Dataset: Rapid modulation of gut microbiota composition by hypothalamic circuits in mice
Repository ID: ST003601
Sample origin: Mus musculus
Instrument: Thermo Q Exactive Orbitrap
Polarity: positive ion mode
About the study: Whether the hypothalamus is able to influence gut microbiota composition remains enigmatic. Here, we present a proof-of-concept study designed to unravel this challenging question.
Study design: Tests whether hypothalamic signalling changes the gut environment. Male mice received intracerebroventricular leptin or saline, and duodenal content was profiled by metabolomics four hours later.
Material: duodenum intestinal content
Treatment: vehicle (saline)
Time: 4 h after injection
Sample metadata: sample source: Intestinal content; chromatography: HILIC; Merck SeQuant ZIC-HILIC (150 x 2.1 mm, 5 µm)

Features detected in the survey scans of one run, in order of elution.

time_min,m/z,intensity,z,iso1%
7.35,114.0549,5.1e4,-,-
7.35,282.2788,5.1e4,-,-
7.35,146.0811,5.1e4,-,-
7.35,195.0876,4.8e4,-,-
7.35,158.0812,4.8e4,-,-
7.35,68.0496,4.3e4,-,-
7.35,294.2270,4.3e4,-,-
7.35,150.0773,4.2e4,-,-
7.35,308.2943,3.7e4,-,-
7.40,144.0804,1.3e6,-,-
7.40,112.0505,1.0e6,-,-
7.40,415.2910,9.5e5,1,19
7.40,73.0761,3.9e5,-,-
7.40,267.1448,2.7e5,-,-
7.40,124.0757,2.1e5,-,-
7.40,380.2174,1.7e5,-,-
7.40,447.2602,1.6e5,-,-
7.40,220.1000,1.6e5,-,-
7.40,180.1018,1.5e5,-,-
7.40,194.1652,1.1e5,-,-
7.40,89.5066,8.1e4,-,-
7.40,115.0502,7.0e4,-,-
7.40,179.0638,6.0e4,-,-
7.40,155.1178,5.7e4,-,-
7.40,222.1485,5.0e4,-,-
7.40,76.0758,4.2e4,-,-
7.46,210.1123,1.2e6,-,-
7.46,788.5433,1.1e6,1,46
7.46,497.1332,9.9e5,1,22
7.46,202.1437,7.4e5,-,-
7.46,514.1600,5.0e5,1,23
7.46,218.1034,2.6e5,-,-
7.46,94.0651,2.0e5,-,-
7.46,113.0345,1.1e5,-,-
7.46,122.0601,6.0e4,-,-
7.46,109.0716,4.6e4,-,-
7.51,130.0862,1.5e6,-,-
7.51,145.0841,1.2e6,-,-
7.51,221.0953,1.2e6,-,-
7.51,222.0971,1.2e6,-,-
7.51,362.2083,9.4e5,1,21
7.51,204.0865,9.0e5,-,-
7.51,118.1226,7.9e5,1,7
7.51,110.0600,5.4e5,-,-
7.51,98.0600,3.9e5,-,-
7.51,126.0549,3.6e5,-,-
7.51,162.0581,3.2e5,-,-
7.51,154.0861,3.0e5,-,-
7.51,445.2474,2.3e5,-,-
7.51,60.0810,2.2e5,-,-
7.51,514.3596,1.9e5,-,-
7.51,270.1333,1.6e5,-,-
7.51,190.1436,1.2e5,-,-
7.51,103.9552,1.2e5,-,-
7.51,151.0964,7.9e4,-,-
7.51,123.0853,7.6e4,-,-
7.51,182.1540,7.1e4,-,-
7.51,93.0447,7.0e4,-,-
7.51,83.0731,6.3e4,-,-
7.51,126.0913,6.0e4,-,-
7.51,180.9896,5.1e4,-,-
7.57,494.3601,1.5e6,-,-
7.57,549.3202,1.1e6,1,34
7.57,72.0808,4.9e5,-,-
7.57,390.2019,4.1e5,-,-
7.57,413.2753,3.3e5,-,-
7.57,186.1237,2.8e5,-,-
7.57,141.1023,2.5e5,-,-
7.57,279.0795,1.8e5,-,-
7.57,148.0968,1.3e5,-,-
7.57,525.3024,9.7e4,-,-
7.57,120.1018,6.0e4,-,-
7.57,226.1184,5.4e4,-,-
7.57,105.9535,4.1e4,-,-
7.62,464.3132,1.5e6,-,-
7.62,318.1807,7.9e5,-,-
7.62,638.3294,3.6e5,-,-
7.62,168.0652,1.7e5,-,-
7.62,431.2649,1.6e5,-,-
7.62,287.1386,1.0e5,-,-
7.62,110.5217,9.9e4,-,-
7.67,160.1422,1.7e6,-,-
7.67,160.0781,1.4e6,-,-
7.67,110.0200,1.1e6,-,-
7.67,232.1541,9.1e5,-,-
7.67,160.1441,6.2e5,-,-
7.67,142.0262,5.3e5,-,-
7.67,160.1197,4.1e5,-,-
7.67,160.0970,3.5e5,-,-
7.67,288.1912,2.4e5,-,-
7.67,504.3086,2.0e5,-,-
7.67,125.0710,1.7e5,-,-
7.67,120.0655,1.6e5,-,-
7.67,139.1190,1.6e5,-,-
7.67,199.1438,1.4e5,-,-
7.67,359.2282,1.2e5,-,-
7.67,265.1385,1.1e5,-,-
7.67,357.3552,1.0e5,-,-
7.67,170.1174,1.0e5,-,-
7.67,415.2337,9.4e4,-,-
7.67,80.0368,6.5e4,-,-
7.67,109.5216,6.4e4,-,-
7.73,146.9803,1.7e6,1,6
7.73,83.0630,1.4e6,-,-
7.73,204.1229,1.4e6,1,8
7.73,508.3393,1.0e6,-,-
7.73,679.3829,1.0e6,1,41
7.73,116.0706,7.9e5,1,9
7.73,507.2730,7.3e5,-,-
7.73,101.0597,6.3e5,-,-
7.73,768.5526,5.9e5,1,38
7.73,67.0418,5.4e5,-,-
7.73,96.0637,5.4e5,-,-
7.73,297.1263,4.9e5,-,-
7.73,304.2114,4.5e5,-,-
7.73,171.1129,4.2e5,-,-
7.73,318.1907,3.6e5,-,-
7.73,510.3544,3.0e5,-,-
7.73,92.0024,2.9e5,-,-
7.73,404.3004,2.9e5,-,-
7.73,304.1022,2.1e5,-,-
7.73,329.3238,2.0e5,-,-
7.73,85.0671,2.0e5,-,-
7.73,112.0869,1.7e5,-,-
7.73,353.3238,1.6e5,-,-
7.73,115.0865,1.4e5,-,-
7.73,131.0896,1.4e5,-,-
7.73,142.0861,1.1e5,-,-
7.73,111.0553,1.1e5,-,-
7.73,139.0864,1.1e5,-,-
7.73,168.1229,1.0e5,-,-
7.73,85.0606,1.0e5,-,-
7.73,178.1225,1.0e5,-,-
7.73,128.0705,9.9e4,-,-
7.73,408.3101,9.6e4,-,-
7.73,432.2800,9.6e4,-,-
7.73,132.0655,9.3e4,-,-
7.73,152.0499,9.2e4,-,-
7.73,185.1648,8.8e4,-,-
7.73,111.0201,8.6e4,-,-
7.73,119.0896,7.7e4,-,-
7.73,517.3297,7.0e4,-,-
7.78,188.1279,1.3e6,-,-
7.78,128.0818,1.1e6,-,-
7.78,274.1757,9.8e5,-,-
7.78,221.0952,7.8e5,-,-
7.78,240.1227,6.0e5,-,-
7.78,83.0804,5.3e5,-,-
7.78,148.0426,4.9e5,-,-
7.78,447.2622,3.5e5,-,-
7.78,500.3440,3.4e5,-,-
7.78,172.1327,2.7e5,-,-
7.78,526.3592,2.4e5,-,-
7.78,182.1172,2.4e5,-,-
7.78,373.2442,2.1e5,-,-
7.78,195.1227,2.1e5,-,-
7.78,127.0866,1.9e5,-,-
7.78,174.1489,1.9e5,-,-
7.78,220.1078,1.9e5,-,-
7.78,206.0845,1.8e5,-,-
7.78,293.1491,1.7e5,-,-
7.78,459.3171,1.7e5,-,-
7.78,201.1231,1.6e5,-,-
7.78,122.0270,1.6e5,-,-
7.78,173.0920,1.5e5,-,-
7.78,103.0946,1.3e5,-,-
7.78,106.0524,1.2e5,-,-
7.78,67.0292,8.9e4,-,-
7.78,228.1956,7.2e4,-,-
7.78,107.0603,5.6e4,-,-
7.84,211.1440,8.4e5,-,-
7.84,267.1336,7.0e5,-,-
7.84,395.2899,5.9e5,-,-
7.84,476.2767,4.9e5,-,-
7.84,160.1085,4.5e5,-,-
7.84,394.1791,3.6e5,-,-
7.84,506.3234,2.6e5,-,-
7.84,290.1957,1.5e5,-,-
7.84,180.1018,1.4e5,-,-
7.84,359.1445,1.2e5,-,-
7.84,131.5335,8.1e4,-,-
7.84,69.0448,7.3e4,-,-
7.89,343.2950,1.4e6,1,19
7.89,376.2688,1.2e6,-,-
7.89,440.2767,8.7e5,-,-
7.89,138.0913,7.8e5,-,-
7.89,268.1036,6.0e5,-,-
7.89,109.0760,5.5e5,-,-
7.89,152.0566,4.4e5,-,-
7.89,498.2592,4.4e5,-,-
7.89,449.2754,4.1e5,-,-
7.89,427.2910,3.4e5,-,-
7.89,374.2533,2.9e5,-,-
7.89,121.0648,2.5e5,-,-
7.89,230.1861,2.4e5,-,-
7.89,194.1175,2.2e5,-,-
7.89,546.3282,1.6e5,-,-
7.89,144.0655,1.2e5,-,-
7.89,133.0761,1.0e5,-,-
7.89,288.1801,8.6e4,-,-
7.89,179.0638,8.1e4,-,-
7.89,125.1073,7.4e4,-,-
7.89,298.2738,6.6e4,-,-
7.94,102.0913,1.8e6,-,-
7.94,401.2753,1.4e6,1,16
7.94,118.0862,1.3e6,-,-
7.94,88.0757,1.0e6,-,-
7.94,182.9850,9.2e5,-,-
7.94,206.0446,7.0e5,-,-
7.94,155.0814,6.8e5,-,-
7.94,79.0291,5.8e5,-,-
7.94,120.0807,5.4e5,-,-
7.94,141.1134,4.6e5,-,-
7.94,122.0964,4.3e5,-,-
7.94,334.1790,3.8e5,-,-
7.94,185.1284,2.9e5,-,-
7.94,64.0160,2.9e5,-,-
7.94,473.2755,2.7e5,-,-
7.94,120.0555,2.7e5,-,-
7.94,197.1283,2.6e5,-,-
7.94,182.0811,2.6e5,-,-
7.94,66.0340,2.6e5,-,-
7.94,360.1944,2.5e5,-,-
7.94,105.0423,2.5e5,-,-
7.94,128.1069,2.4e5,-,-
7.94,86.0599,2.3e5,-,-
7.94,156.1383,2.0e5,-,-
7.94,76.0393,1.9e5,-,-
7.94,306.2787,1.7e5,-,-
7.94,79.9898,1.5e5,-,-
7.94,425.2753,1.5e5,-,-
7.94,247.1070,1.5e5,-,-
7.94,197.0007,1.3e5,-,-
7.94,157.0973,1.3e5,-,-
7.94,80.0496,1.3e5,-,-
7.94,158.1176,1.2e5,-,-
7.94,106.0521,1.2e5,-,-
7.94,143.0816,9.5e4,-,-
7.94,184.9854,9.5e4,-,-
7.94,82.0527,9.4e4,-,-
7.94,170.0923,9.2e4,-,-
7.94,388.2535,9.0e4,-,-
7.94,93.0448,7.3e4,-,-
7.94,108.0574,6.9e4,-,-
7.94,161.0920,6.2e4,-,-
7.94,81.0250,5.3e4,-,-
7.94,92.0368,4.7e4,-,-
7.94,237.1233,4.6e4,-,-
8.00,124.0757,9.1e5,-,-
8.00,445.3016,7.9e5,1,26
8.00,348.1945,4.1e5,-,-
8.00,350.2070,3.5e5,-,-
8.00,200.1281,1.4e5,-,-
8.00,81.0421,1.1e5,-,-
8.00,224.0116,1.1e5,-,-
8.00,180.9897,4.9e4,-,-
8.05,792.5885,3.7e5,1,54
8.05,433.2469,2.5e5,-,-
8.11,346.2332,9.6e5,1,16
8.11,175.1076,7.5e5,-,-
8.11,794.6041,6.6e5,1,56
8.11,413.2752,4.9e5,-,-
8.11,140.0816,1.2e5,-,-
8.17,384.1144,1.5e6,-,-
8.17,76.0757,6.1e5,-,-
8.17,387.2597,5.8e5,-,-
8.17,431.2860,4.2e5,-,-
8.17,174.1488,2.6e5,-,-
8.17,473.2964,9.4e4,-,-
8.17,498.3280,8.1e4,-,-
8.22,217.1544,1.8e6,-,-
8.22,768.5878,1.1e6,1,57
8.22,263.1386,9.0e5,-,-
8.22,116.1069,6.9e5,-,-
8.22,887.6820,5.0e5,-,-
8.22,526.3135,4.3e5,-,-
8.28,399.2596,8.3e5,1,18
8.28,84.2826,6.3e5,-,-
8.28,231.1127,5.0e5,-,-
8.28,167.0880,3.0e5,-,-
8.33,144.0807,1.5e6,-,-
8.33,772.5838,1.1e6,-,-
8.33,800.6148,7.2e5,1,46
8.33,87.5102,6.7e5,-,-
8.33,184.0724,1.6e5,-,-
8.33,184.0645,1.4e5,-,-
8.39,758.6232,1.0e6,-,-
8.39,215.1390,9.5e5,-,-
8.39,307.2227,3.8e5,-,-
8.44,104.1009,1.6e6,-,-
8.44,336.1921,7.1e5,-,-
8.44,104.0985,5.5e5,-,-
8.44,104.1218,5.4e5,-,-
8.44,374.2288,3.1e5,-,-
8.49,104.0795,1.6e6,-,-
8.49,84.0807,1.6e6,-,-
8.49,104.1126,1.5e6,-,-
8.49,104.1136,1.3e6,-,-
8.49,290.1598,2.5e5,-,-
8.55,92.0021,1.6e6,-,-
8.55,149.1365,1.5e6,-,-
8.55,139.1132,1.0e6,-,-
8.55,138.1218,8.0e5,-,-
8.55,110.0200,7.7e5,-,-
8.55,429.2712,7.2e5,1,20
8.55,104.1343,7.1e5,-,-
8.55,75.0311,6.0e5,-,-
8.55,811.6029,4.2e5,-,-
8.55,140.0703,3.3e5,-,-
8.55,70.0649,2.6e5,-,-
8.55,477.2349,1.8e5,-,-
8.55,225.0980,1.6e5,-,-
8.60,134.0811,1.8e6,-,-
8.60,132.0622,1.7e6,-,-
8.60,61.0399,1.4e6,-,-
8.60,74.0964,1.3e6,-,-
8.60,131.1179,1.1e6,-,-
8.60,132.1143,1.0e6,-,-
8.60,320.1632,7.0e5,-,-
8.60,417.2701,6.1e5,-,-
8.60,617.3655,5.6e5,-,-
8.60,72.0808,5.6e5,-,-
8.60,360.2119,5.5e5,-,-
8.60,200.1644,4.9e5,-,-
8.60,88.0392,3.6e5,-,-
8.60,66.0340,3.6e5,-,-
8.60,76.0756,3.5e5,-,-
8.60,83.0809,3.2e5,-,-
8.60,385.2442,3.2e5,-,-
8.65,813.6834,1.6e6,1,47
8.65,100.0756,1.5e6,-,-
8.65,144.9822,1.4e6,-,-
8.65,326.2069,1.4e6,-,-
8.65,811.6677,9.7e5,-,-
8.65,504.2808,7.9e5,1,31
8.65,182.9851,7.7e5,-,-
8.65,147.1145,6.0e5,-,-
8.65,146.9804,5.9e5,-,-
8.65,88.0757,5.5e5,-,-
8.65,235.1107,4.5e5,-,-
8.65,122.0963,3.7e5,-,-
8.65,444.2816,3.3e5,-,-
8.65,70.0652,3.1e5,-,-
8.65,174.1124,2.9e5,-,-
8.65,86.0600,2.5e5,-,-
8.65,158.1174,2.4e5,-,-
8.65,364.1877,2.4e5,-,-
8.65,148.0426,2.3e5,-,-
8.65,115.0865,1.8e5,-,-
8.65,188.1279,1.4e5,-,-
8.71,126.0661,1.5e6,-,-
8.71,295.1648,1.4e6,-,-
8.71,389.2390,1.3e6,-,-
8.71,403.2545,1.1e6,-,-
8.71,231.1700,1.0e6,-,-
8.71,415.2541,6.8e5,-,-
8.71,302.1495,5.2e5,-,-
8.71,500.3073,4.3e5,-,-
8.71,759.6337,3.8e5,-,-
8.71,522.3273,2.6e5,-,-
8.71,445.2653,2.1e5,-,-
8.76,701.5589,1.8e6,-,-
8.76,359.2283,1.6e6,1,23
8.76,312.1913,1.3e6,-,-
8.76,345.2129,1.1e6,-,-
8.76,731.6054,9.9e5,-,-
8.76,442.2656,8.7e5,-,-
8.76,320.2064,8.4e5,-,-
8.76,330.2019,5.4e5,-,-
8.76,132.1379,4.2e5,-,-
8.76,69.0698,3.4e5,-,-
8.76,334.1758,3.4e5,-,-
8.76,184.0646,2.7e5,-,-
8.76,246.1444,1.9e5,-,-
8.76,597.2861,1.5e5,-,-
8.76,148.0969,1.3e5,-,-
8.76,405.2133,1.0e5,-,-
8.76,82.0525,1.0e5,-,-
8.81,286.1756,4.6e5,-,-
8.81,350.1737,3.5e5,-,-
8.81,162.1123,1.9e5,-,-
8.81,180.1017,1.3e5,-,-
8.87,131.0896,1.6e6,-,-
8.87,132.0810,8.3e5,-,-
8.87,560.3076,7.1e5,1,41
8.87,104.1033,7.0e5,-,-
8.87,172.1192,6.1e5,-,-
8.87,130.1086,4.3e5,-,-
8.87,157.0971,2.5e5,-,-
8.87,391.2005,2.5e5,-,-
8.87,112.0757,2.1e5,-,-
8.87,344.1637,1.1e5,-,-
8.92,274.1757,1.5e6,1,12
8.92,546.3551,1.3e6,-,-
8.92,184.0722,8.3e5,-,-
8.92,91.0947,5.5e5,-,-
8.92,416.2498,4.9e5,-,-
8.92,352.1863,4.0e5,-,-
8.92,205.1182,3.7e5,-,-
8.92,490.2692,3.0e5,-,-
